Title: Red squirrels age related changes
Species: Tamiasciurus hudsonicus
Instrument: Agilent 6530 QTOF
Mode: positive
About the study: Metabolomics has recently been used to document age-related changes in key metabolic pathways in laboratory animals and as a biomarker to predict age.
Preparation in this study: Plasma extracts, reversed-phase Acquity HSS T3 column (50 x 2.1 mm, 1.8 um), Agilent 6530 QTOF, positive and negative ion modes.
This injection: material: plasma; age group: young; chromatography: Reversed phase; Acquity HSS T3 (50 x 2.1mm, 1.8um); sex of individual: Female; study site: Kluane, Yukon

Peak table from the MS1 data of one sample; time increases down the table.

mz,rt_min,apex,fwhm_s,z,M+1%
805.530,24.13,5.5e3,4,-,-
434.761,24.13,4.2e3,5,2,56
795.524,24.13,3.5e3,4,2,61
418.742,24.13,3.4e3,4,-,-
800.019,24.13,3.2e3,4,-,-
760.514,24.13,3.2e3,3,-,-
359.152,24.13,2.9e3,3,-,-
478.331,24.13,8.5e3,4,1,26
738.509,24.13,6.4e3,4,1,49
591.263,24.13,5.9e3,4,1,42
796.519,24.13,3.0e3,8,2,63
790.538,24.15,1.3e4,4,1,50
879.737,24.15,4.1e3,4,1,57
815.541,24.15,4.1e3,6,2,91
671.575,24.15,3.5e3,4,-,-
777.045,24.15,2.8e3,4,2,133
822.025,24.15,2.8e3,6,-,-
403.754,24.15,2.7e3,5,2,46
813.031,24.15,2.6e3,9,-,-
774.042,24.16,5.6e3,4,2,109
174.958,24.16,5.5e3,5,-,-
877.726,24.16,4.6e3,4,1,63
800.532,24.16,3.8e3,4,2,97
375.214,24.16,3.4e3,4,-,-
887.516,24.16,2.6e3,3,-,-
825.544,24.17,7.4e3,3,2,86
431.749,24.17,5.9e3,4,2,58
834.532,24.17,4.0e3,4,2,95
908.495,24.17,3.8e3,3,1,62
896.535,24.17,3.6e3,4,1,64
890.520,24.17,3.5e3,3,1,55
430.748,24.17,3.4e3,4,2,60
372.750,24.17,3.4e3,2,2,63
801.029,24.17,3.2e3,7,-,-
947.500,24.17,2.7e3,3,1,70
804.037,24.18,4.2e3,5,-,-
794.543,24.18,3.6e3,8,-,-
817.048,24.18,7.0e3,3,1,29
822.529,24.18,6.1e3,11,2,99
391.754,24.18,5.7e3,4,2,53
